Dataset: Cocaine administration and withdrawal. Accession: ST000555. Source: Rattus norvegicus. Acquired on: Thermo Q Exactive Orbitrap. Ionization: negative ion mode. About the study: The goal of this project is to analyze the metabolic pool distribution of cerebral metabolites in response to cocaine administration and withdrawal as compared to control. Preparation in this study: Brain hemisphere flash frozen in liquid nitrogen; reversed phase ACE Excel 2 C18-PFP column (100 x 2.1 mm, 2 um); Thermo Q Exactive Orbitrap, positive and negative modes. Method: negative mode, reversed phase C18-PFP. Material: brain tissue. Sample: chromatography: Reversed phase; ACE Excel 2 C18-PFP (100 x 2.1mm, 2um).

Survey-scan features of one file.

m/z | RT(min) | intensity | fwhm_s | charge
188.9 | 6.28 | 1.1e4 | 6 | -
347.9 | 6.28 | 1.1e4 | 2 | -
378.7 | 6.28 | 9.4e3 | 4 | -
392.7 | 6.28 | 6.8e3 | 6 | -
439.9 | 6.28 | 5.7e3 | 4 | -
206.8 | 6.28 | 5.5e3 | 6 | -
272.8 | 6.28 | 1.8e4 | 5 | -
167.0 | 6.28 | 1.1e4 | 6 | -
228.9 | 6.28 | 1.1e4 | 6 | -
389.8 | 6.28 | 8.4e3 | 3 | -
370.7 | 6.29 | 1.4e4 | 5 | -
185.0 | 6.30 | 1.2e4 | 10 | -
436.9 | 6.30 | 6.2e3 | 6 | -
416.9 | 6.30 | 5.9e3 | 6 | 1
101.0 | 6.31 | 1.2e4 | 12 | -
350.7 | 6.32 | 5.7e3 | 5 | -
266.9 | 6.35 | 7.3e3 | 5 | -
201.0 | 6.35 | 5.8e3 | 7 | -
95.0 | 6.39 | 1.1e4 | 30 | -
155.0 | 6.43 | 5.8e3 | 28 | -
